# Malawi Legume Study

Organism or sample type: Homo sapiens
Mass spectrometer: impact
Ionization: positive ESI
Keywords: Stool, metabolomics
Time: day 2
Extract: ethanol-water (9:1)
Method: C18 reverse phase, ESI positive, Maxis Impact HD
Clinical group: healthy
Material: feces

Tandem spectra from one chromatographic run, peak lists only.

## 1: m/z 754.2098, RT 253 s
# mz  RA
80.0532  314
87.0419  121
89.0578  599
102.0682  163
113.0616  96
124.0806  316
131.0724  136
133.0850  999
146.0937  284
155.0954  96
164.1093  93
166.0960  115
175.0951  91
177.1112  316
190.1176  78
199.1254  115
210.1247  104
221.1399  193
243.1527  96
254.1365  80
266.1766  91
751.6996  83

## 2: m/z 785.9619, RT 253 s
# mz  RA
80.0536  288
87.0420  413
89.0600  725
124.0807  193
133.0847  999
144.0489  132
144.0787  150
146.0939  118
155.0993  220
157.0836  138
166.0912  116
168.1073  123
177.1127  602
188.1020  154
199.1271  109
221.1411  522
243.1535  232
254.1465  164
265.1603  230
271.1580  109
783.7120  141
785.9671  329

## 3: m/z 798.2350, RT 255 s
# mz  RA
87.0444  259
89.0577  475
102.0664  188
117.0904  176
124.0808  220
131.0695  133
133.0852  999
134.0872  141
144.0788  92
146.0929  138
168.1015  133
177.1111  737
178.1202  131
199.1245  110
210.1188  89
212.1315  91
221.1391  200
265.1663  247
298.1660  92
327.2041  110
790.7281  92
798.2435  104

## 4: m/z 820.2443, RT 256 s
# mz  RA
87.0445  134
89.0584  612
102.0670  234
115.0707  86
117.0889  237
124.0806  145
131.0738  83
133.0848  999
134.0877  83
146.0946  289
177.1117  611
190.1223  83
199.1266  237
207.1228  91
212.1332  131
219.1218  82
221.1395  240
243.1532  144
265.1630  227
309.1906  210
353.2143  121
817.9801  80

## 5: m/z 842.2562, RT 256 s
# mz  RA
80.0482  103
89.0584  554
102.0672  213
113.0570  85
124.0789  131
133.0852  999
134.0870  108
144.0759  131
146.0931  116
168.1072  90
175.0922  110
177.1095  530
188.1020  89
190.1203  102
212.1347  124
221.1396  446
243.1489  270
265.1643  159
276.1560  88
287.1744  98
397.2444  88
840.2421  142

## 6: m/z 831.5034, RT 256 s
# mz  RA
80.0526  92
87.0457  168
89.0571  579
102.0660  217
117.0896  204
124.0800  182
131.0660  112
133.0856  999
146.0921  105
155.0996  279
161.1151  112
177.1105  848
190.1168  189
212.1327  133
221.1379  576
243.1529  296
265.1665  223
287.1732  116
329.8744  138
353.2276  102
829.7334  117
829.9937  122

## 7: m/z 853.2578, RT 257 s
# mz  RA
80.0539  213
87.0431  134
89.0583  655
102.0677  200
117.0901  232
124.0798  244
133.0839  999
134.0869  190
146.0941  194
175.0970  134
177.1109  583
188.1059  92
199.1272  145
210.1115  96
212.1340  170
221.1386  273
243.1521  130
265.1643  330
395.2306  112
850.7449  117
851.0140  110
851.7341  143

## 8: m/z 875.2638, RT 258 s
# mz  RA
80.0532  133
89.0589  999
117.0889  178
124.0789  386
131.0695  220
133.0854  884
146.0924  360
166.0894  130
177.1109  446
178.1192  178
190.1208  140
199.1229  173
212.1324  118
221.1356  566
243.1472  258
263.1493  113
265.1619  155
309.1856  140
388.1667  118
529.3017  168
872.7863  140
875.2715  125

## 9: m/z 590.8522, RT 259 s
# mz  RA
80.0533  241
87.0426  199
89.0583  940
102.0663  417
117.0903  68
124.0799  459
131.0692  79
133.0847  999
144.0754  97
146.0930  408
155.0987  259
166.0891  118
168.1060  219
177.1110  713
188.1020  99
190.1187  122
199.1247  205
210.1144  77
221.1375  318
232.1269  68
243.1496  75
265.1631  109

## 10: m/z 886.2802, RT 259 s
# mz  RA
87.0426  216
89.0577  645
113.0580  140
117.0920  400
124.0819  152
131.0693  167
133.0845  999
134.0905  157
155.0970  194
177.1119  724
178.1103  179
199.1273  179
221.1396  366
243.1477  184
265.1676  194
287.1744  167
300.8595  110
415.2583  103
419.7607  103
449.8980  133
748.0157  135
884.7636  113

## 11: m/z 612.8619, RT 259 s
# mz  RA
80.0528  188
87.0421  159
89.0582  853
102.0658  326
117.0891  98
124.0794  436
131.0679  76
133.0843  999
134.0878  72
144.0761  122
146.0930  357
155.0979  231
166.0886  140
168.1060  214
177.1107  704
188.1009  111
190.1186  141
199.1238  219
210.1150  82
221.1365  308
243.1504  119
265.1625  111

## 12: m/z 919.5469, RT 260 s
# mz  RA
87.0434  257
89.0573  564
107.0658  191
117.0909  160
124.0795  157
133.0850  999
134.0903  197
146.0925  216
155.0949  301
168.1061  160
177.1087  532
178.1143  172
199.1237  420
221.1357  341
265.1626  276
287.1817  282
367.8897  153
397.2405  147
485.2909  147
915.5670  172
916.7837  250
918.0132  172

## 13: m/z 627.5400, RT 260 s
# mz  RA
80.0526  211
87.0423  168
89.0580  939
102.0662  308
117.0895  82
124.0789  453
131.0684  96
133.0841  999
144.0753  131
146.0927  364
155.0973  217
166.0872  144
168.1054  284
175.0940  84
177.1101  635
188.1006  143
190.1192  100
199.1232  239
210.1135  117
221.1355  240
243.1485  82
265.1605  81

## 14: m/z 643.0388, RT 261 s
# mz  RA
80.0525  153
87.0420  240
89.0578  936
102.0665  247
117.0889  90
124.0795  361
131.0679  113
133.0842  999
144.0752  149
146.0917  278
155.0976  204
166.0893  179
168.1053  162
177.1108  731
188.1008  205
199.1238  196
210.1147  137
221.1369  354
232.1272  90
243.1497  89
254.1396  119
265.1589  96

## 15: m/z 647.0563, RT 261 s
# mz  RA
80.0524  180
87.0419  194
89.0575  751
102.0656  309
117.0875  83
124.0790  378
131.0679  72
133.0838  999
146.0924  245
155.0972  251
166.0887  78
168.1056  181
175.0958  87
177.1094  629
188.1021  128
190.1193  99
199.1225  150
210.1125  88
212.1299  70
221.1360  279
232.1294  73
243.1490  130

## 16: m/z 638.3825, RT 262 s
# mz  RA
80.0530  306
87.0416  208
89.0580  919
102.0660  429
107.0677  99
111.0720  93
117.0888  104
124.0789  534
133.0837  999
144.0748  105
146.0917  323
155.0984  150
166.0878  104
168.1058  257
175.0952  120
177.1097  709
190.1137  100
199.1246  164
212.1339  103
221.1367  361
243.1483  122
265.1604  139

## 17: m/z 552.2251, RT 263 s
# mz  RA
80.0535  326
87.0414  232
89.0580  989
102.0661  291
117.0884  213
124.0791  478
133.0845  945
144.0740  173
146.0932  326
155.0969  134
166.0878  157
177.1101  601
199.1229  296
221.1367  270
395.2230  248
413.2321  735
414.2441  130
431.2426  206
493.1873  390
511.2043  221
529.2130  999
530.2175  120

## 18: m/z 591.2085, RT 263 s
# mz  RA
80.0535  248
87.0423  204
89.0577  978
102.0661  401
117.0882  135
124.0796  454
131.0688  93
133.0841  999
144.0734  113
146.0916  322
155.0987  241
166.0875  125
168.1037  213
177.1111  697
188.0999  179
190.1207  126
199.1234  175
210.1136  95
221.1358  264
232.1285  113
343.1622  171
589.3024  109

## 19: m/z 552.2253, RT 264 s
# mz  RA
80.0529  158
87.0414  192
89.0581  708
102.0663  477
124.0814  317
131.0691  117
133.0849  509
146.0921  211
155.0989  146
168.1063  156
177.1113  528
199.1247  109
395.2213  135
413.2321  246
414.2390  131
431.2452  141
493.1834  208
511.1957  226
512.2020  110
529.2111  999
530.2118  260
531.2040  179

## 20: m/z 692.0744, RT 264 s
# mz  RA
87.0413  184
89.0577  927
102.0663  350
117.0894  176
124.0788  433
131.0692  143
133.0861  793
134.0884  136
144.0772  260
146.0939  541
155.0985  254
166.0863  156
168.1021  200
177.1109  999
190.1189  251
199.1259  169
210.1146  179
221.1378  348
232.1248  200
243.1518  185
265.1630  217
276.1521  110

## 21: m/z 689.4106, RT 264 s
# mz  RA
80.0526  257
87.0417  194
89.0583  785
102.0673  246
113.0586  101
117.0899  103
124.0801  311
131.0669  165
133.0852  999
144.0776  144
146.0918  343
155.0966  212
166.0885  163
168.1036  215
177.1114  879
178.1113  113
188.0992  181
199.1241  155
221.1384  218
232.1311  102
243.1512  94
265.1660  83

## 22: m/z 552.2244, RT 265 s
# mz  RA
87.0420  116
89.0582  473
102.0662  326
124.0789  175
133.0842  489
144.0757  142
146.0923  258
166.0874  225
177.1131  143
188.1022  110
210.1133  129
232.1349  121
254.1366  110
395.2212  329
413.2356  211
431.2429  371
493.1943  255
511.2002  369
512.2107  129
529.2073  999
530.2115  317
531.2018  164

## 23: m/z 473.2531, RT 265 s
# mz  RA
117.0529  45
149.1390  107
161.0953  47
161.1383  50
166.0899  60
179.1060  68
189.1651  100
190.1704  50
193.1251  165
221.1576  49
229.1897  61
248.1718  55
275.1932  86
347.2234  55
357.2048  53
357.2760  999
358.2791  394
375.2931  91
384.4135  60
431.2821  68
432.2853  49
449.2831  150

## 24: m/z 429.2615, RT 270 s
# mz  RA
93.0706  81
131.0921  70
143.0520  70
146.0988  70
155.1081  86
161.1314  111
177.0260  78
188.1160  81
188.1526  81
193.1235  76
209.0475  81
211.1490  89
250.1172  76
270.1978  70
298.3604  86
319.1003  86
346.0380  103
356.2605  170
372.1242  86
374.2747  211
386.3212  78
429.2647  999

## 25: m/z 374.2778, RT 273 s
# mz  RA
119.0850  31
131.0857  31
133.1014  26
145.1021  58
147.1163  27
159.1166  64
171.1153  32
173.1323  28
185.1333  40
199.1484  69
211.1490  30
213.1646  69
227.1801  57
239.1805  98
245.1546  79
254.2035  67
273.1857  40
337.2551  54
355.2641  999
356.2677  304
357.2696  36
374.2770  99

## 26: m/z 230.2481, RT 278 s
# mz  RA
105.0498  84
116.9907  53
122.0567  45
129.0910  50
147.0542  113
147.1162  50
148.0340  71
148.0860  66
168.9771  74
170.0291  50
187.1121  61
188.0788  74
196.0078  71
203.0357  76
207.9589  45
212.2386  150
216.0533  71
219.0195  61
230.2508  999

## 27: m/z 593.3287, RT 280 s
# mz  RA
80.0503  132
124.0786  166
133.0822  137
180.1030  587
181.1013  161
211.1257  111
302.1522  95
303.1710  848
304.1755  148
307.1416  130
343.1657  999
343.9227  100
344.1713  304
361.0106  100
416.0532  106
465.2254  103
466.2283  130
468.2209  100
468.2479  130
590.2916  227
591.3148  682
593.3350  259

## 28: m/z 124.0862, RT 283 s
# mz  RA
83.0576  48
124.0862  999

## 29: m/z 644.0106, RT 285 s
# mz  RA
83.0617  75
111.0720  90
133.0767  193
154.9878  93
175.9901  81
185.0936  78
221.1391  169
226.8705  132
251.0774  90
268.1484  96
295.1594  81
358.0397  78
371.9969  105
413.2429  84
500.1993  72
503.2569  75
523.2789  99
547.0027  75
572.3311  90
617.0775  87
642.3942  78
644.0107  999

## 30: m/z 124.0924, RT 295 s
# mz  RA
85.0074  999
111.0244  687
122.0989  687

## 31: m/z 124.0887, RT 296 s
# mz  RA
84.0448  150
84.9641  62
95.0844  49
119.0249  43
124.0868  999

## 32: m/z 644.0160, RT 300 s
# mz  RA
117.0913  85
133.0851  146
169.0762  74
177.1168  79
189.0109  113
203.0942  64
225.0150  69
271.1426  72
274.0891  90
292.8282  64
337.1105  64
345.2213  79
348.8948  90
382.3074  79
411.3488  72
445.8316  82
523.3079  102
526.9282  69
542.2726  69
570.9465  74
640.9880  77
644.0081  999

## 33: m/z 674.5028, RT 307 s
# mz  RA
87.0419  172
99.0784  199
111.1185  165
115.9532  179
168.1091  199
175.1318  331
193.1117  185
200.1817  185
267.1215  225
357.1673  172
444.7236  192
464.1059  192
477.7638  212
487.3247  225
502.2362  185
505.4644  271
524.4567  172
593.0373  179
641.5979  232
658.1230  251
672.0599  192
674.4939  999

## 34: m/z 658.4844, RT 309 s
# mz  RA
89.0575  168
115.0747  147
115.0880  108
117.0913  999
175.1350  969
176.1331  90
233.1696  102
239.1355  90
243.0235  108
279.8157  129
349.1929  102
357.2472  93
407.3031  96
434.7238  138
470.0051  93
543.4058  102
573.0670  126
599.2676  90
613.3181  108
636.3294  114
640.7344  90
658.4853  188

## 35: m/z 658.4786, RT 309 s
# mz  RA
101.0974  140
117.0911  674
175.1312  999
178.0197  77
233.1757  371
291.2187  211
316.1461  77
318.0010  103
341.6676  83
346.0120  86
388.0069  91
403.9557  77
411.1979  77
463.9357  83
503.0394  83
599.4515  77
607.4324  80
613.3064  157
632.3482  91
643.0762  80
656.2130  77
658.4766  134

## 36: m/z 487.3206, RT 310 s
# mz  RA
95.0867  176
125.1068  66
149.9425  86
155.9599  145
160.1333  97
213.0455  93
239.2380  76
272.9396  100
299.0439  90
365.1319  76
365.2311  104
380.2380  73
383.2305  86
390.0520  124
392.9816  83
397.6954  104
415.1975  83
429.2326  135
446.1612  76
449.1329  86
485.2967  93
487.3237  999

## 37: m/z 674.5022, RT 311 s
# mz  RA
99.0809  276
117.0887  171
123.0638  146
154.9305  151
188.1025  186
221.1571  141
233.1796  191
285.1177  251
298.9439  141
337.0985  141
431.2426  191
449.2623  191
459.2587  231
483.3509  171
511.2137  151
526.7859  151
532.1776  146
572.7325  151
611.2692  151
657.4800  578
658.4742  156
674.5103  999

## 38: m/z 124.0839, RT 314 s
# mz  RA
83.0518  52
90.9486  47
116.0722  28
124.0863  999

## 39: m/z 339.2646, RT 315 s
# mz  RA
146.1149  41
147.1162  23
161.1303  46
167.1074  35
171.0909  22
225.1252  24
226.1432  30
226.9344  24
240.1769  28
255.1949  23
265.1924  28
282.8844  25
283.2077  20
296.2545  21
309.8847  27
321.2575  106
322.2233  25
322.2695  25
323.2448  29
337.1058  999
337.2060  23
339.2696  124

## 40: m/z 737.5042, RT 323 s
# mz  RA
177.1048  15
196.9917  13
283.1698  13
296.1476  26
327.0951  13
382.9428  14
423.1879  14
501.6905  14
505.0417  14
520.2395  14
525.0668  14
529.6982  15
551.4285  16
594.8067  16
655.9249  17
670.5413  20
696.3349  14
698.2798  21
724.6675  15
734.5724  18
735.5598  13
737.5045  999

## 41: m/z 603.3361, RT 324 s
# mz  RA
122.0602  235
125.0018  192
140.0680  206
165.0678  164
188.0908  877
191.0460  159
206.0973  338
207.1120  164
249.0074  159
294.0731  178
299.2608  586
300.2643  197
338.2148  183
341.3096  389
500.2676  164
503.2899  159
518.2843  999
547.5115  253
548.3059  230
566.3145  502
567.3115  295
584.3190  249

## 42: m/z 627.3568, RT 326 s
# mz  RA
80.0546  100
107.0710  116
162.0543  100
177.1091  91
210.1206  106
245.9355  106
261.0530  116
289.9276  113
330.1987  85
331.9734  150
419.2107  106
463.0099  94
477.9998  128
542.0117  225
567.3481  88
623.0244  122
623.9734  103
624.0385  999
624.3093  235
624.9828  106
625.0342  294
625.3353  144

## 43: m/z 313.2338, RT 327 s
# mz  RA
77.0326  49
105.0344  71
149.0604  999
164.8663  71
177.0090  46
177.9541  55
187.0849  96
225.0443  46
243.9458  55
280.7299  85
280.9879  63
281.0257  74
296.2794  82
297.1844  44
311.2419  57
313.2354  524

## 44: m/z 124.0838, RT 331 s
# mz  RA
83.0597  46
84.9572  59
90.9482  36
104.8681  65
124.0874  999

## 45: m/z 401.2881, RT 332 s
# mz  RA
128.0383  80
141.0057  91
163.0791  102
177.1579  91
187.0622  66
229.1781  80
231.1397  72
232.1261  77
257.0081  89
275.0868  111
279.2278  69
280.9306  91
328.9919  77
355.1464  75
363.3279  69
366.9922  89
376.9966  72
378.0092  72
391.0625  97
399.2314  89
399.3040  119
401.2899  999

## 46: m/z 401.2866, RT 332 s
# mz  RA
97.0743  48
105.0325  50
173.1314  58
231.0932  67
237.0141  50
245.2326  50
255.2134  62
257.2182  83
262.9267  58
269.0891  65
276.1941  54
282.0135  62
336.9943  50
353.9536  56
367.0067  75
367.8326  98
368.0114  56
381.3477  50
382.0031  62
399.0831  52
399.3000  152
401.2882  999

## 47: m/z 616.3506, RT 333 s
# mz  RA
204.9704  370
212.9142  786
227.9298  317
243.9408  656
245.9376  822
247.9316  307
254.9278  442
265.9440  359
269.9411  578
287.9442  557
289.9514  463
290.9291  312
292.9220  385
313.2721  999
329.9556  484
331.9531  500
393.9722  442
455.9896  354
475.9892  718
477.9910  572
540.0060  989
616.3511  687

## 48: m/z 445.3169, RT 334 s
# mz  RA
137.1033  90
138.0729  70
151.1139  65
159.1172  51
177.0943  60
185.1360  56
195.0336  53
228.0031  77
261.9289  60
273.0559  68
277.1012  85
282.2743  53
293.9255  60
293.9944  63
305.2064  68
358.2509  58
370.0763  73
422.0341  58
438.0992  53
443.3387  116
443.3856  56
445.3175  999

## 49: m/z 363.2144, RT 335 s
# mz  RA
85.0541  65
89.0573  62
168.1525  91
176.0217  59
217.0593  59
239.0794  56
243.1068  62
245.0317  82
278.8865  56
293.1934  118
303.2700  62
305.2901  59
309.9337  62
312.8185  50
316.1826  94
328.2590  53
334.2086  62
335.3069  62
353.9894  79
361.3187  59
363.2151  999

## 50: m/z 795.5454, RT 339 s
# mz  RA
91.0021  34
92.0515  47
125.1266  42
190.0423  38
207.9636  50
236.9132  35
240.9254  32
269.0150  31
299.2594  34
300.9633  36
313.1928  32
362.9086  42
383.9582  42
395.2148  31
437.1788  32
442.1551  36
484.2424  50
624.0300  32
659.7682  34
706.0725  32
743.5304  34
795.5470  999

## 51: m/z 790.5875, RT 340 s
# mz  RA
112.9900  300
116.9177  311
117.0881  566
151.0101  366
184.0684  511
263.1652  311
310.3016  333
327.6548  300
335.1575  333
362.8671  511
385.3686  344
407.3021  355
607.0240  311
611.8221  333
644.0099  377
659.4189  366
721.3143  355
726.9674  300
742.3818  333
752.9890  311
773.5616  333
790.5811  999

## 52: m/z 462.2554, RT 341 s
# mz  RA
133.1004  74
136.1105  95
141.0002  89
146.0041  74
165.0926  113
172.1231  74
214.1265  80
216.1732  83
222.0988  92
231.0705  113
242.7919  74
263.9199  89
299.2589  480
300.2603  127
322.9812  83
367.3410  74
401.2097  225
419.2144  999
420.2177  374
421.2051  74
422.2698  89
432.1821  92

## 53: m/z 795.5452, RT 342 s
# mz  RA
117.0901  21
146.9828  16
159.1147  15
184.0713  15
193.1446  17
230.0706  19
293.1331  19
308.1200  17
379.9655  17
380.3441  22
479.2430  20
505.1780  19
538.5467  19
548.5594  15
602.0137  16
642.2018  15
684.7967  25
741.2046  16
791.5954  23
792.6070  40
793.5967  20
795.5464  999

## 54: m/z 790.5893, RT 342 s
# mz  RA
117.0904  280
155.1024  193
159.0885  160
167.0464  200
168.0378  380
169.0862  200
233.1768  240
287.1401  213
319.0098  193
342.1544  166
350.2654  180
381.4420  246
425.3072  173
445.2818  193
453.2690  220
586.7228  233
645.3611  186
654.2913  166
660.3805  180
743.6397  220
747.0357  180
790.5958  999

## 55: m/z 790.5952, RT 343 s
# mz  RA
122.9613  321
131.0650  321
135.0009  308
142.9425  308
147.1148  284
151.0112  370
168.0361  938
170.0730  333
180.0983  395
184.0745  999
278.9521  395
308.8534  382
343.1586  321
398.9856  321
443.2029  308
462.2477  419
525.1791  382
617.2830  395
617.8583  308
640.9844  370
654.2941  296
679.0229  370

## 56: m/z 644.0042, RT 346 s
# mz  RA
136.9203  113
154.9332  164
169.2143  113
190.9512  144
195.9584  181
231.9814  144
263.9880  127
317.0604  130
337.1033  103
383.2318  137
484.9470  106
521.2648  127
539.2635  397
540.2773  110
542.2645  178
557.2854  243
558.2840  322
580.3086  106
598.3093  277
598.3571  103
616.3157  147
644.0137  999

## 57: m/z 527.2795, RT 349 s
# mz  RA
83.0830  79
104.1048  71
123.1158  58
127.0486  71
131.1189  61
142.9386  999
149.1355  61
163.1507  66
177.0156  58
184.0272  66
213.1745  58
247.2097  69
309.2259  56
341.3054  333
342.3065  92
376.1959  58
453.1934  94
456.7789  81
467.1946  97
485.0204  58
509.3326  66
525.3795  86

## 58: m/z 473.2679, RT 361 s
# mz  RA
84.0796  93
107.8831  110
120.9667  139
133.1031  110
177.0224  104
195.0071  148
230.9927  104
257.2351  78
300.1480  81
313.2753  229
314.2724  84
325.2141  81
355.2123  84
411.2616  116
415.2225  246
432.8667  96
433.2296  999
434.2339  156
437.2027  93
440.2515  78
470.3496  194
471.3377  142

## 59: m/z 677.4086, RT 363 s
# mz  RA
139.0651  66
140.9312  102
184.0859  87
250.9604  84
256.1301  64
326.3057  76
337.1030  107
342.3502  115
347.1153  74
360.2233  92
365.1324  143
463.2739  66
528.7583  71
538.5156  110
539.5110  66
556.3560  71
593.3370  66
600.4377  69
622.0773  97
631.4016  112
654.6760  66
677.4060  999

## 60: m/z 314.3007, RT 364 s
# mz  RA
82.9412  78
83.0814  56
84.9610  51
91.0095  51
109.1016  69
149.0370  56
149.0600  999
150.0626  73
211.0784  61
213.0454  66
227.0673  88
244.0137  69
253.2012  61
257.9106  69
268.3131  69
280.2980  54
284.0255  66
291.0425  64
296.3015  176
307.1750  56
312.1770  64
312.1985  49

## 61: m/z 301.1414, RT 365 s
# mz  RA
123.0531  43
125.1263  50
155.1075  50
181.8182  60
205.1328  70
215.9274  77
241.1139  60
241.1608  52
247.0529  48
254.2849  46
256.1805  97
270.2636  43
276.8764  52
279.0067  43
284.2919  56
285.1808  46
285.2457  41
292.1715  46
299.1523  89
299.1910  48
299.3257  74
301.1433  999

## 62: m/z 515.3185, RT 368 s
# mz  RA
86.0892  36
104.1072  151
124.0841  35
140.0684  48
140.9106  48
141.0656  36
195.0895  46
247.0613  34
313.2724  89
315.2870  60
353.2617  47
382.2086  52
394.0230  44
433.2597  44
451.2799  91
456.2702  35
459.2505  410
460.2431  66
492.3091  42
513.2645  39
513.3024  56
515.3178  999

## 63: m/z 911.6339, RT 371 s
# mz  RA
104.1056  219
115.0856  76
117.0869  102
151.1090  85
189.1642  76
207.0558  82
313.2773  190
364.9915  76
409.1974  85
438.2059  82
454.2916  169
455.2957  131
468.2242  76
523.1835  105
673.1047  79
749.3452  82
769.4128  79
770.5472  82
849.6529  111
907.6851  172
909.5919  105
911.6227  999
